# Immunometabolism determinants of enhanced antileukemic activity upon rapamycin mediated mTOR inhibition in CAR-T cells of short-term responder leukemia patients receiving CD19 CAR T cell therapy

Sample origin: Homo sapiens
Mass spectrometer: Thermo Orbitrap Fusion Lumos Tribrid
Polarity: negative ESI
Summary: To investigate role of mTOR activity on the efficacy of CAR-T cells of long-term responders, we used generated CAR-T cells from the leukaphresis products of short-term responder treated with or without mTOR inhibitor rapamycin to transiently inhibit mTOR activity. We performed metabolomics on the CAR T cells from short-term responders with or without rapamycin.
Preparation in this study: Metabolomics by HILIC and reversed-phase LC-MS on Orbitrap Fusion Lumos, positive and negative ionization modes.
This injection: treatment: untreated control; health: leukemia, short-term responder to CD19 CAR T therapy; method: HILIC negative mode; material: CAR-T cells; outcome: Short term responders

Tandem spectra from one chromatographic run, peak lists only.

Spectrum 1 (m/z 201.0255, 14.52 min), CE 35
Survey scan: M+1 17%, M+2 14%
{"m_z": [59.014, 60.017],
 "rel": [999, 146]}

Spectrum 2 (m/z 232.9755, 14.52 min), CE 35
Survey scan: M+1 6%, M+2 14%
{"m_z": [59.014],
 "rel": [999]}

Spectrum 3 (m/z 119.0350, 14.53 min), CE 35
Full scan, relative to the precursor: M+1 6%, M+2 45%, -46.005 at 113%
{"m_z": [59.014],
 "rel": [999]}

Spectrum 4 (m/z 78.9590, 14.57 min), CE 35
{"m_z": [43.929, 45.059, 50.728, 52.527, 59.014, 60.017, 61.018, 62.964, 69.932, 78.959],
 "rel": [21, 21, 58, 21, 31, 45, 49, 44, 21, 999]}

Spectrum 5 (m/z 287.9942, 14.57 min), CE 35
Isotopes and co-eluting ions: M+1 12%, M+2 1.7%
{"m_z": [59.014],
 "rel": [999]}

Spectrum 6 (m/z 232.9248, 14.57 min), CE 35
{"m_z": [59.014, 154.947],
 "rel": [999, 41]}

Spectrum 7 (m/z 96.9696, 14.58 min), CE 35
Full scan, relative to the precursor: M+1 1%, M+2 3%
{"m_z": [78.959, 96.969],
 "rel": [999, 64]}

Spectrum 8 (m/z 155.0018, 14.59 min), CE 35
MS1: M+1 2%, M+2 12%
{"m_z": [59.014],
 "rel": [999]}

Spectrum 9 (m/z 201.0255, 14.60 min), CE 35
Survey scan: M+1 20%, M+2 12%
{"m_z": [59.014],
 "rel": [999]}

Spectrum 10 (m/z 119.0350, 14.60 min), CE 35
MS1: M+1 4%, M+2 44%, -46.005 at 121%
{"m_z": [59.014],
 "rel": [999]}

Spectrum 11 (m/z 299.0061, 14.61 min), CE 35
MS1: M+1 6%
{"m_z": [59.014, 78.959, 96.969, 174.992, 217.002],
 "rel": [999, 268, 168, 298, 426]}

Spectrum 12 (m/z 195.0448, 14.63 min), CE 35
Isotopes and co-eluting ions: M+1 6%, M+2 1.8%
{"m_z": [60.053, 78.959, 88.015, 88.048, 89.021, 89.054, 96.969, 112.015, 113.021, 114.027],
 "rel": [238, 681, 450, 489, 999, 261, 609, 323, 827, 463]}

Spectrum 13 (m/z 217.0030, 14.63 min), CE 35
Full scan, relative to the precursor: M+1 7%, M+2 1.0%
{"m_z": [59.014, 60.017, 174.992, 175.996],
 "rel": [999, 414, 46, 64]}

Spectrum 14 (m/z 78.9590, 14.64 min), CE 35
{"m_z": [42.787, 44.445, 50.728, 55.603, 57.889, 60.017, 61.018, 62.964, 68.831, 78.959],
 "rel": [23, 21, 25, 22, 23, 21, 51, 40, 25, 999]}

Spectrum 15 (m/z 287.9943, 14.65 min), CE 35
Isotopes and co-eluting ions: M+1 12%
{"m_z": [59.014],
 "rel": [999]}

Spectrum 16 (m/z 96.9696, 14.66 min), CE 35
{"m_z": [78.959, 96.969],
 "rel": [999, 63]}

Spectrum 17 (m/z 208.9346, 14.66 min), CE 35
{"m_z": [44.998, 59.014, 68.995, 76.066, 78.959, 112.985, 134.946, 134.979, 151.910, 196.247],
 "rel": [89, 316, 999, 73, 392, 430, 71, 76, 64, 62]}

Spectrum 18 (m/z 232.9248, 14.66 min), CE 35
{"m_z": [59.014],
 "rel": [999]}

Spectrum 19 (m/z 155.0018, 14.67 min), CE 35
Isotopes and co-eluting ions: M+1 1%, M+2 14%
{"m_z": [59.014],
 "rel": [999]}

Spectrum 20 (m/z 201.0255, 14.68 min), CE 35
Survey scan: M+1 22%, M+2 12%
{"m_z": [59.014],
 "rel": [999]}

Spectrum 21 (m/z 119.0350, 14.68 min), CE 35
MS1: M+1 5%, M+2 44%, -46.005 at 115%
{"m_z": [59.014],
 "rel": [999]}

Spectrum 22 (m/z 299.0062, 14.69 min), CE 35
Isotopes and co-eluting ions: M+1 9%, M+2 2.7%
{"m_z": [59.014, 78.959, 89.021, 96.969, 174.992, 217.003],
 "rel": [999, 321, 56, 184, 264, 433]}

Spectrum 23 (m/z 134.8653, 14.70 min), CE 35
{"m_z": [40.053, 59.014, 75.009, 92.026, 93.034, 134.865],
 "rel": [96, 87, 312, 233, 155, 999]}

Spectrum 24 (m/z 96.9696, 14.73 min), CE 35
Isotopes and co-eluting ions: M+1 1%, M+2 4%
{"m_z": [78.959, 96.969],
 "rel": [999, 68]}

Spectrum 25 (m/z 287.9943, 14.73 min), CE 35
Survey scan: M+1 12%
{"m_z": [59.014, 143.952],
 "rel": [999, 40]}

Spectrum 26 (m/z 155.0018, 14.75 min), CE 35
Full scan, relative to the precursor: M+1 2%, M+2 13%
{"m_z": [59.014],
 "rel": [999]}

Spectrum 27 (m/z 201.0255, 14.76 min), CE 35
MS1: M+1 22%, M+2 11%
{"m_z": [59.014],
 "rel": [999]}

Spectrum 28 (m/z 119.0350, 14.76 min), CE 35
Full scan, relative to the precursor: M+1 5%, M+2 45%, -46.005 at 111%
{"m_z": [59.014],
 "rel": [999]}

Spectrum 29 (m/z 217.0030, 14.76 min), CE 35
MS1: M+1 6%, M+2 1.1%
{"m_z": [59.014, 60.017],
 "rel": [999, 416]}

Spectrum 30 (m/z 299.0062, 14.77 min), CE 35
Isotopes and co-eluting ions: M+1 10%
{"m_z": [59.014, 78.959, 96.969, 174.992, 198.905, 217.003],
 "rel": [999, 260, 137, 235, 43, 421]}

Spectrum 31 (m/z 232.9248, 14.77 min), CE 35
{"m_z": [59.014, 154.947],
 "rel": [999, 47]}

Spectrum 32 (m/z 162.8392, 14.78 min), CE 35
{"m_z": [59.014, 82.008, 101.041, 118.992, 119.050, 150.879],
 "rel": [589, 500, 532, 999, 614, 497]}

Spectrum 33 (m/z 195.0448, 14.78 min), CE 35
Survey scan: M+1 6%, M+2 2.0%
{"m_z": [60.053, 78.959, 88.015, 88.048, 89.021, 89.054, 96.969, 112.015, 113.021, 114.027],
 "rel": [211, 600, 524, 514, 999, 266, 477, 267, 789, 548]}

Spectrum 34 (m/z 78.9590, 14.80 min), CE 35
{"m_z": [40.006, 49.608, 50.727, 59.014, 59.324, 61.018, 62.408, 62.964, 72.339, 78.959],
 "rel": [27, 21, 47, 32, 21, 39, 23, 49, 25, 999]}

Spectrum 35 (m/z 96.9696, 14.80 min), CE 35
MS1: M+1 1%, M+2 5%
{"m_z": [78.959, 96.969],
 "rel": [999, 61]}

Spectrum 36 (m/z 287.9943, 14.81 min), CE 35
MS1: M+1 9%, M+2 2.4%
{"m_z": [59.014],
 "rel": [999]}

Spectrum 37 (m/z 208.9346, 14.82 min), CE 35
{"m_z": [44.998, 59.014, 68.995, 69.904, 78.959, 112.985],
 "rel": [98, 372, 999, 54, 295, 374]}

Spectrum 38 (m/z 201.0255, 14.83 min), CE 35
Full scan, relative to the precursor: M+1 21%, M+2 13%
{"m_z": [59.014],
 "rel": [999]}

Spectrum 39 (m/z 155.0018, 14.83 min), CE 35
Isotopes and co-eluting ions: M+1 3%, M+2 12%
{"m_z": [59.014],
 "rel": [999]}

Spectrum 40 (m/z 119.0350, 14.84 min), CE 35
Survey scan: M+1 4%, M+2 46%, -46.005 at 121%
{"m_z": [59.014],
 "rel": [999]}

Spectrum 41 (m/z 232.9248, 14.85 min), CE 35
{"m_z": [59.014, 154.947],
 "rel": [999, 49]}

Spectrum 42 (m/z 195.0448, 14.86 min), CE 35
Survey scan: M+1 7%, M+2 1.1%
{"m_z": [60.053, 78.959, 88.015, 88.048, 89.021, 89.054, 96.969, 112.015, 113.021, 114.027],
 "rel": [200, 554, 496, 507, 999, 239, 425, 275, 799, 480]}

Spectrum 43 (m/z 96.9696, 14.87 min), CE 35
{"m_z": [78.959, 96.969],
 "rel": [999, 60]}

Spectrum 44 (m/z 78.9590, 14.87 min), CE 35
{"m_z": [45.133, 50.728, 59.014, 60.017, 61.018, 61.218, 63.045, 71.906, 75.858, 78.959],
 "rel": [27, 48, 37, 30, 47, 26, 24, 27, 25, 999]}

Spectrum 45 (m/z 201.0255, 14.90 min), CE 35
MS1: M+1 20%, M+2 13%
{"m_z": [59.014],
 "rel": [999]}

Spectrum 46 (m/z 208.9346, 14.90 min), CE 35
{"m_z": [44.998, 46.047, 59.014, 59.898, 68.995, 78.959, 78.961, 112.878, 112.985],
 "rel": [91, 63, 358, 72, 999, 312, 63, 72, 459]}

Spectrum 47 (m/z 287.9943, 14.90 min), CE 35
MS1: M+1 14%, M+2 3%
{"m_z": [59.014],
 "rel": [999]}

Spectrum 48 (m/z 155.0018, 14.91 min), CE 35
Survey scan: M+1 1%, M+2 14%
{"m_z": [59.014],
 "rel": [999]}

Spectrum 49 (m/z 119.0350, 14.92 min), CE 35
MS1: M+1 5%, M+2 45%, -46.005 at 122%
{"m_z": [59.014],
 "rel": [999]}

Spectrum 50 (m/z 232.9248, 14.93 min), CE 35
{"m_z": [59.014, 154.947],
 "rel": [999, 52]}

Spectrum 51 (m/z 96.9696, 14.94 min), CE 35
{"m_z": [78.959, 96.969],
 "rel": [999, 59]}

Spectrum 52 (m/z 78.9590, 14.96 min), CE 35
{"m_z": [40.964, 46.830, 50.728, 52.290, 55.087, 57.865, 59.014, 61.018, 62.964, 78.959],
 "rel": [25, 25, 47, 24, 28, 23, 40, 40, 35, 999]}

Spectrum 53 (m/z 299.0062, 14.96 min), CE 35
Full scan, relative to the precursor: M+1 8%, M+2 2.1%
{"m_z": [59.014, 78.959, 89.021, 96.969, 174.992, 217.002],
 "rel": [999, 297, 65, 190, 315, 493]}

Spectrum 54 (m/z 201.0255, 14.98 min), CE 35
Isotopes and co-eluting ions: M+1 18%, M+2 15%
{"m_z": [59.014],
 "rel": [999]}

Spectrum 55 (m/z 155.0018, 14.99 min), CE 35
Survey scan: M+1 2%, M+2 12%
{"m_z": [59.014],
 "rel": [999]}

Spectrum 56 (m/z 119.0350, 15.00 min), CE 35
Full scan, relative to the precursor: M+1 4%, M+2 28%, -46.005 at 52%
{"m_z": [59.014],
 "rel": [999]}

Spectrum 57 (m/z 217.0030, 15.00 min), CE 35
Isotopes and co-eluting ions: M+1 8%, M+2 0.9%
{"m_z": [59.014, 60.017, 96.863, 106.086, 124.151, 147.838],
 "rel": [999, 279, 188, 227, 215, 250]}

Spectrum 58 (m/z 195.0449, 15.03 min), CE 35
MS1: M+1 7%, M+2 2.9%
{"m_z": [78.959, 87.042, 88.015, 88.048, 89.021, 89.054, 96.969, 112.015, 113.021, 114.027],
 "rel": [951, 291, 453, 612, 999, 276, 786, 288, 739, 569]}

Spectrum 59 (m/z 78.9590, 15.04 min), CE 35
{"m_z": [42.741, 47.813, 55.595, 58.625, 61.642, 62.450, 62.964, 64.007, 70.467, 78.959],
 "rel": [38, 33, 34, 37, 33, 35, 41, 44, 35, 999]}

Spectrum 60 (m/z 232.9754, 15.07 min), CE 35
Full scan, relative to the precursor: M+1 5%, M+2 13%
{"m_z": [59.014],
 "rel": [999]}

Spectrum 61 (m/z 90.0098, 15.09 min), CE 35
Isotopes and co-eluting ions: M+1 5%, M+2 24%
{"m_z": [41.998, 58.006, 59.985, 64.006, 71.031, 90.009],
 "rel": [184, 33, 570, 35, 37, 999]}

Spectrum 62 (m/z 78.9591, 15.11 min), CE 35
{"m_z": [44.004, 45.942, 45.993, 47.009, 50.728, 62.391, 62.964, 63.990, 64.006, 78.959],
 "rel": [21, 24, 28, 19, 48, 20, 36, 20, 35, 999]}

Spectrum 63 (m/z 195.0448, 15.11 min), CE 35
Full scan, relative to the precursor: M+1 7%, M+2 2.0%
{"m_z": [78.959, 88.015, 88.048, 89.021, 89.054, 90.027, 96.969, 112.015, 113.021, 114.027],
 "rel": [999, 331, 407, 934, 144, 161, 940, 233, 726, 406]}

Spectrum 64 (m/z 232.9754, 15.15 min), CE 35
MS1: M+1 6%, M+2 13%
{"m_z": [59.014],
 "rel": [999]}

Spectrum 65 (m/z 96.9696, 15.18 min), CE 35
{"m_z": [78.959, 96.969],
 "rel": [999, 61]}

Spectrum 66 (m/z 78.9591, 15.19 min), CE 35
{"m_z": [40.970, 45.993, 50.728, 56.612, 62.964, 64.006, 71.148, 74.004, 76.585, 78.959],
 "rel": [18, 40, 24, 17, 66, 53, 18, 19, 19, 999]}

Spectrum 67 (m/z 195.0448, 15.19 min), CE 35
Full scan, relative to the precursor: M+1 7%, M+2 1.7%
{"m_z": [60.053, 78.959, 88.015, 88.048, 89.021, 89.054, 96.969, 112.015, 113.021, 114.027],
 "rel": [137, 901, 357, 463, 808, 150, 999, 257, 640, 413]}

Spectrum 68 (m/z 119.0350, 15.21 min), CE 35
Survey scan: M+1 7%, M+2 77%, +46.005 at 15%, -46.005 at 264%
{"m_z": [59.014],
 "rel": [999]}

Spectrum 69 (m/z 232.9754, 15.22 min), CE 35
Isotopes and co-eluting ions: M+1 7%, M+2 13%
{"m_z": [59.014],
 "rel": [999]}

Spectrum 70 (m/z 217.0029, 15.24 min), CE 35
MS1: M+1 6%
{"m_z": [59.014, 78.959, 96.969, 174.992],
 "rel": [999, 396, 408, 63]}

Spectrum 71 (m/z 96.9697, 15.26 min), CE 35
{"m_z": [78.959, 96.969],
 "rel": [999, 58]}

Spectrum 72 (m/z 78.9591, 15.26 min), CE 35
{"m_z": [42.382, 42.625, 42.753, 43.035, 50.728, 62.964, 64.006, 65.090, 71.621, 78.959],
 "rel": [14, 18, 13, 16, 16, 37, 65, 14, 15, 999]}

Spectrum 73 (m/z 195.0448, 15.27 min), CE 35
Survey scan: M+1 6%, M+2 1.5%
{"m_z": [60.053, 78.959, 88.015, 88.048, 89.021, 89.054, 96.969, 112.015, 113.021, 114.027],
 "rel": [148, 999, 385, 431, 813, 176, 968, 302, 616, 364]}

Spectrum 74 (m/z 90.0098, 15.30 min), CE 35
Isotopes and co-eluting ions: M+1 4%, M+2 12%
{"m_z": [41.998, 58.006, 59.985, 64.006, 90.009],
 "rel": [30, 27, 272, 42, 999]}

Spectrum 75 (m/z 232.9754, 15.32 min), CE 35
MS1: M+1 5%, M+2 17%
{"m_z": [59.014],
 "rel": [999]}

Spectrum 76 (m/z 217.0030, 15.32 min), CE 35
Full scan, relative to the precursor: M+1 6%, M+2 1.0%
{"m_z": [59.014, 78.959, 96.969, 174.992],
 "rel": [999, 252, 270, 62]}

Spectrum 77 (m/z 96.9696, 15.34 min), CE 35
{"m_z": [78.959, 96.969],
 "rel": [999, 60]}

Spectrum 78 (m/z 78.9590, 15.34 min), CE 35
{"m_z": [42.221, 43.484, 45.993, 50.728, 52.320, 62.964, 64.006, 73.624, 78.959],
 "rel": [12, 12, 19, 14, 11, 40, 104, 12, 999]}

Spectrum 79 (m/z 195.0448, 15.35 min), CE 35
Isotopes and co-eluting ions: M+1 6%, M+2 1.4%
{"m_z": [60.053, 78.959, 88.015, 88.048, 89.021, 89.054, 96.969, 112.015, 113.021, 114.027],
 "rel": [205, 999, 445, 546, 959, 262, 894, 325, 826, 672]}

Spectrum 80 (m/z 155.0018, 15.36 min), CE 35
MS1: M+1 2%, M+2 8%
{"m_z": [44.160, 49.097, 50.728, 56.188, 63.951, 69.676, 70.571, 75.858, 93.301, 151.142],
 "rel": [562, 592, 999, 579, 617, 599, 639, 626, 717, 722]}

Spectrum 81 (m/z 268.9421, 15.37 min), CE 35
{"m_z": [46.080, 46.378, 46.518, 47.227, 52.161, 53.911, 74.811, 149.611, 149.619, 149.628],
 "rel": [476, 493, 593, 492, 629, 533, 541, 665, 999, 537]}
